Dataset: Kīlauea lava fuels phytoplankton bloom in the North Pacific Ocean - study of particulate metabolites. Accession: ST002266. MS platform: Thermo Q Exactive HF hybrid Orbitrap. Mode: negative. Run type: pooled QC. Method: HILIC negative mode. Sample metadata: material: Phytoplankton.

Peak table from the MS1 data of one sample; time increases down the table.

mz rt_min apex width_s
94.9126 0.08 2.3e5 4
113.0233 0.08 1.7e5 8
227.7727 0.08 1.5e5 6
101.0233 0.10 2.2e5 8
115.0390 0.10 1.6e5 15
87.0188 0.11 3.0e5 4
89.0233 0.11 2.8e5 6
121.0279 0.11 2.7e5 7
164.8948 0.11 2.1e5 5
227.0574 0.11 1.9e5 6
137.0235 0.13 9.1e4 8
92.0494 0.14 2.9e5 17
198.0226 0.14 1.2e5 11
212.8725 0.14 1.0e5 17
211.2816 0.14 9.9e4 32
157.0115 0.14 9.3e4 6
240.8707 0.18 1.8e5 46
273.8835 0.19 1.2e5 25
60.9741 0.19 1.2e5 11
400.7631 0.19 7.7e4 7
325.1847 0.19 6.5e4 10
61.0359 0.21 1.6e5 8
250.1450 0.21 1.3e5 23
308.0482 0.21 1.1e5 17
61.0103 0.21 9.4e4 9
280.2648 0.23 1.3e5 60
283.6376 0.23 1.2e5 514
60.9793 0.23 1.2e5 19
283.6293 0.23 1.0e5 126
172.0066 0.27 7.8e4 9
148.1122 0.31 7.1e4 11
129.0547 0.31 5.8e4 7
237.8712 0.32 1.4e5 20
61.0169 0.34 2.5e5 21
61.0025 0.34 2.2e5 7
233.1545 0.34 8.2e4 16
238.1088 0.35 7.2e4 11
206.0462 0.35 5.9e4 7
76.9902 0.37 6.5e4 7
234.8721 0.40 1.3e5 62
311.1692 0.40 1.1e5 43
125.8989 0.40 7.2e4 6
227.7600 0.42 1.3e5 16
61.0088 0.43 1.4e5 12
60.9474 0.47 2.0e5 46
61.0047 0.47 1.1e5 9
199.1698 0.47 1.0e5 19
84.0079 0.47 9.5e4 30
265.1482 0.48 9.2e4 9
242.8731 0.48 8.5e4 7
137.0267 0.48 5.1e4 8
165.0185 0.50 9.4e4 9
256.0860 0.50 9.3e4 10
60.9567 0.51 1.8e5 20
63.9995 0.51 7.9e4 6
366.0358 0.53 8.6e4 7
109.0397 0.54 2.3e5 7
92.0242 0.54 1.5e5 6
82.0287 0.54 1.1e5 8
61.0271 0.56 2.0e5 30
157.0115 0.59 7.5e4 8
212.9374 0.59 6.5e4 11
132.8669 0.59 6.0e4 10
227.7551 0.62 1.3e5 14
227.0574 0.62 9.5e4 42
338.9096 0.62 9.0e4 8
76.9902 0.62 7.8e4 8
194.9394 0.62 7.6e4 15
176.8947 0.64 6.6e4 11
336.3278 0.65 2.0e5 91
61.0030 0.70 2.0e5 20
89.0232 0.73 1.1e5 41
238.1086 0.73 6.6e4 6
265.1484 0.76 8.4e4 32
325.1845 0.76 7.8e4 7
140.9646 0.78 6.1e4 11
227.7491 0.79 1.3e5 12
132.8669 0.79 9.8e4 30
194.9396 0.79 7.3e4 13
132.9834 0.79 7.3e4 8
61.0169 0.81 2.3e5 6
61.0271 0.81 2.0e5 12
60.9667 0.81 1.5e5 8
60.9798 0.84 1.3e5 40
211.0623 0.84 7.7e4 6
134.8642 0.84 6.2e4 9
61.0090 0.86 1.4e5 21
562.8738 0.86 8.3e4 7
125.8990 0.86 7.8e4 18
377.1426 0.87 1.5e5 42
76.9902 0.87 9.6e4 7
174.9541 0.89 8.9e4 20
157.0114 0.90 7.2e4 8
250.1452 0.92 8.1e4 26
98.0236 0.94 9.3e4 19
61.0046 0.95 1.0e5 15
227.7426 0.98 1.5e5 17
61.0359 0.98 1.3e5 8
60.9742 0.98 1.1e5 12
211.0627 0.98 8.1e4 8
84.0079 1.00 1.0e5 20
155.9461 1.00 9.6e4 37
148.1123 1.01 9.7e4 24
338.9103 1.01 6.3e4 12
141.0005 1.03 2.6e5 57
325.1848 1.03 8.8e4 21
86.0236 1.03 6.8e4 15
63.9995 1.05 9.7e4 24
156.9433 1.05 6.0e4 18
174.9540 1.08 9.5e4 19
61.0091 1.09 1.1e5 12
281.2489 1.09 1.0e5 47
366.0356 1.09 7.3e4 15
117.0183 1.11 6.0e4 8
170.0814 1.11 5.1e4 10
136.8908 1.12 7.6e4 19
61.0170 1.16 1.3e5 18
61.0092 1.16 1.1e5 36
212.8725 1.16 1.1e5 35
211.2815 1.16 9.5e4 30
165.0187 1.17 7.1e4 13
60.9665 1.19 1.2e5 14
311.1692 1.20 1.0e5 6
72.9919 1.20 8.2e4 6
227.7384 1.23 1.2e5 22
249.9702 1.25 2.8e5 99
196.9031 1.25 1.2e5 43
60.9745 1.25 1.0e5 8
194.9395 1.25 9.2e4 25
61.0101 1.25 9.1e4 6
98.0236 1.25 7.9e4 8
61.0269 1.28 2.0e5 67
273.8835 1.28 9.4e4 17
115.0390 1.28 8.0e4 8
250.1450 1.28 7.8e4 12
60.9572 1.31 1.5e5 10
256.0860 1.31 7.6e4 14
562.8747 1.31 7.1e4 8
222.9696 1.31 6.8e4 12
366.0356 1.34 8.8e4 9
325.1848 1.36 9.5e4 24
86.0236 1.36 6.3e4 8
101.0233 1.37 6.2e4 12
85.9984 1.39 1.1e5 56
206.0462 1.39 8.8e4 12
84.9500 1.41 7.9e4 18
154.9418 1.44 6.0e4 13
311.1692 1.47 2.0e5 10
263.1325 1.48 1.9e5 5
317.1398 1.48 1.6e5 5
265.1481 1.48 1.3e5 8
366.0357 1.48 7.0e4 7
297.1534 1.50 2.0e5 5
61.0360 1.50 1.4e5 36
249.1166 1.50 1.2e5 4
411.0902 1.50 7.8e4 13
281.2488 1.50 7.5e4 7
247.1012 1.52 1.8e5 5
255.0464 1.52 9.2e4 5
211.2816 1.52 7.0e4 30
98.0236 1.52 6.8e4 6
156.9432 1.53 7.0e4 15
251.0959 1.55 2.9e5 4
239.1292 1.56 1.3e5 5
165.0401 1.56 1.3e5 8
227.7336 1.56 1.2e5 32
280.2648 1.56 1.0e5 46
426.8387 1.56 7.9e4 7
124.9904 1.56 7.7e4 11
109.9409 1.56 6.6e4 20
278.1432 1.58 2.9e5 6
61.0029 1.58 2.3e5 8
60.9792 1.58 1.2e5 8
247.1703 1.58 1.1e5 5
115.0390 1.58 7.6e4 17
222.9697 1.58 6.2e4 8
371.1652 1.59 2.0e5 5
267.1968 1.59 1.6e5 4
227.2013 1.59 1.6e5 45
277.1811 1.59 1.3e5 6
236.1053 1.59 1.2e5 6
107.0352 1.61 2.1e5 10
333.2076 1.61 1.6e5 8
109.0397 1.61 1.3e5 12
305.0823 1.61 9.3e4 8
269.2124 1.63 8.7e4 7
249.1497 1.63 8.0e4 5
227.0573 1.63 6.2e4 6
148.1123 1.63 6.1e4 25
401.0883 1.64 1.6e5 6
241.1808 1.64 1.3e5 8
60.9666 1.64 1.2e5 18
89.0232 1.64 1.1e5 68
163.0609 1.64 1.0e5 4
132.8669 1.64 8.6e4 16
117.0183 1.64 7.6e4 33
61.0090 1.66 1.1e5 16
253.1809 1.67 1.7e5 5
162.9816 1.67 1.6e5 4
185.1541 1.67 1.5e5 7
187.1334 1.67 1.3e5 8
247.1341 1.67 9.2e4 6
206.0466 1.67 7.1e4 6
253.1447 1.69 2.0e5 5
311.1868 1.69 1.9e5 6
209.1544 1.69 1.7e5 8
60.9474 1.69 1.6e5 43
79.9562 1.69 9.1e4 72
186.1542 1.70 2.5e5 5
285.2076 1.70 1.1e5 6
194.9396 1.72 7.3e4 9
165.0185 1.72 5.7e4 9
173.1177 1.75 2.7e5 5
213.1494 1.75 1.3e5 10
165.0402 1.75 1.1e5 5
60.9570 1.77 1.5e5 9
112.9981 1.77 8.0e4 21
176.8945 1.78 7.6e4 15
87.0076 1.78 6.9e4 23
329.2338 1.80 2.7e5 9
199.1334 1.80 9.7e4 5
366.0358 1.80 9.5e4 8
292.8918 1.80 7.4e4 16
125.8988 1.80 7.4e4 25
89.0416 1.81 1.6e5 7
305.0822 1.81 1.3e5 8
84.9500 1.81 9.3e4 26
281.2488 1.81 8.2e4 6
98.0236 1.81 7.2e4 12
132.8669 1.81 7.1e4 15
337.3311 1.81 5.6e4 6
61.0014 1.83 2.6e5 7
479.7910 1.83 1.2e5 6
105.9349 1.83 7.1e4 17
240.8706 1.83 6.9e4 9
84.0079 1.88 1.0e5 30
117.0182 1.88 8.9e4 12
212.9374 1.89 8.5e4 33
132.9834 1.89 6.8e4 40
238.1085 1.91 7.3e4 8
222.9695 1.91 6.7e4 13
206.1629 1.92 6.2e4 7
183.1022 1.94 1.3e5 9
61.0272 1.96 1.9e5 21
325.1849 1.96 9.5e4 21
185.1176 1.96 8.3e4 6
222.7908 1.96 7.4e4 5
180.8394 1.96 6.3e4 5
158.9111 1.97 2.0e5 6
160.9107 1.97 1.7e5 5
136.8908 1.97 7.3e4 15
176.8426 1.99 1.5e5 5
60.9735 1.99 1.4e5 36
227.7308 1.99 1.1e5 14
201.1491 1.99 1.1e5 4
60.9793 2.00 1.3e5 19
185.0273 2.02 1.6e5 5
109.9409 2.02 5.4e4 7
107.0352 2.03 2.6e5 4
137.0266 2.03 6.2e4 22
145.0861 2.05 1.8e5 4
129.0547 2.08 8.8e4 21
212.1324 2.08 5.4e4 7
280.2648 2.10 8.9e4 10
61.0170 2.11 1.3e5 30
473.2833 2.11 1.3e5 12
239.1129 2.11 7.2e4 10
61.0360 2.14 1.7e5 8
154.0865 2.16 2.1e5 10
137.0235 2.16 1.4e5 4
228.1602 2.16 1.3e5 5
238.1087 2.16 7.5e4 15
60.8694 2.17 2.8e5 5
61.0022 2.17 2.7e5 5
180.0329 2.17 2.4e5 5
227.7282 2.17 1.3e5 51
61.0050 2.17 8.8e4 8
206.0463 2.17 5.8e4 5
103.0389 2.19 2.4e5 83
125.8990 2.19 6.4e4 20
562.8746 2.21 1.0e5 11
60.9766 2.21 9.6e4 12
171.0114 2.22 2.1e5 5
109.0397 2.22 2.1e5 9
235.1211 2.22 1.4e5 23
157.0502 2.22 9.3e4 9
194.9395 2.22 9.1e4 23
84.9500 2.24 7.4e4 8
87.0076 2.24 7.4e4 14
170.0816 2.24 7.3e4 12
212.8725 2.24 6.1e4 10
127.0503 2.25 1.1e5 5
98.0236 2.25 8.6e4 34
157.0862 2.27 1.5e5 7
143.0705 2.27 1.0e5 5
151.0392 2.27 8.8e4 9
163.0757 2.27 8.2e4 11
199.0970 2.27 7.7e4 6
201.0765 2.27 6.8e4 5
169.0080 2.30 2.2e5 7
256.0861 2.30 1.3e5 20
192.9109 2.32 1.6e5 37
240.8708 2.32 1.3e5 17
237.8713 2.32 1.0e5 8
140.9646 2.32 9.5e4 18
72.9919 2.32 9.3e4 10
238.8701 2.32 8.1e4 9
124.9904 2.32 6.0e4 8
226.1083 2.33 1.1e5 7
79.9561 2.33 1.0e5 18
222.9696 2.33 5.4e4 6
234.8721 2.35 8.9e4 9
156.9431 2.35 6.3e4 6
214.0810 2.36 2.2e5 7
61.0270 2.36 1.6e5 12
132.9834 2.36 1.4e5 20
196.9030 2.38 1.3e5 37
75.9934 2.38 1.1e5 22
117.0183 2.38 6.6e4 11
107.0352 2.41 1.5e5 6
124.9904 2.42 7.8e4 10
239.1067 2.42 5.8e4 8
60.9475 2.44 1.8e5 15
138.0188 2.44 7.8e4 23
60.9782 2.46 1.0e5 12
84.0079 2.46 9.9e4 82
84.9500 2.46 9.2e4 54
280.2652 2.46 6.5e4 6
117.0910 2.47 1.1e5 75
213.0737 2.49 2.8e5 7
206.0464 2.50 6.3e4 6
61.0170 2.53 1.2e5 8
148.1123 2.53 8.4e4 12
102.9876 2.53 5.6e4 6
61.0271 2.55 1.7e5 18
121.0284 2.57 2.5e5 21
85.9984 2.57 9.2e4 15
357.0619 2.57 5.9e4 8
366.0359 2.58 7.7e4 12
112.9981 2.58 7.2e4 37
250.1451 2.60 7.2e4 9
224.0448 2.60 5.8e4 5
87.0076 2.61 6.5e4 20
227.7240 2.63 1.3e5 57
348.8699 2.63 8.5e4 13
186.1131 2.66 1.1e5 12
281.2490 2.66 6.5e4 7
66.0086 2.67 2.6e5 34
141.0006 2.67 2.0e5 70
61.0096 2.67 1.0e5 46
82.0286 2.67 1.0e5 13
125.0346 2.67 1.0e5 14
239.1130 2.67 6.2e4 34
249.9702 2.69 2.8e5 73
212.8725 2.69 9.0e4 20
562.8742 2.69 8.7e4 10
211.2815 2.69 7.7e4 26
115.0390 2.72 8.5e4 18
86.0236 2.72 8.2e4 11
227.7206 2.74 1.0e5 7
366.0358 2.77 8.2e4 21
411.0899 2.77 6.6e4 10
250.1450 2.78 8.0e4 7
60.9573 2.81 1.5e5 10
60.9669 2.83 1.4e5 22
212.9375 2.83 8.7e4 28
61.0270 2.85 1.9e5 28
124.9902 2.85 1.3e5 6
428.8371 2.86 9.8e4 14
473.2833 2.89 1.2e5 91
60.9740 2.89 1.2e5 15
154.9979 2.89 8.8e4 4
137.0266 2.89 7.9e4 10
125.0346 2.91 1.1e5 18
98.0236 2.91 1.1e5 34
117.0910 2.91 5.7e4 11
95.0239 2.91 5.5e4 7
174.9541 2.92 1.1e5 42
79.9561 2.92 1.1e5 27
61.0039 2.92 1.0e5 10
411.0904 2.92 6.6e4 8
182.0122 2.94 1.2e5 33
138.0187 2.96 8.2e4 60
98.9547 2.96 7.5e4 9
210.9315 2.96 6.0e4 8
121.0284 2.99 2.3e5 32
60.9474 2.99 1.8e5 63
61.0359 2.99 1.7e5 42
109.0396 3.00 2.0e5 9
280.2647 3.00 9.2e4 30
126.9862 3.00 9.2e4 10
129.0911 3.02 6.5e4 5
292.8918 3.03 9.0e4 40
310.9023 3.03 6.9e4 16
75.9934 3.05 9.8e4 10
60.9740 3.05 7.9e4 7
273.8913 3.05 7.8e4 11
157.0116 3.05 6.5e4 7
140.0095 3.06 1.3e5 23
107.9330 3.08 1.1e5 19
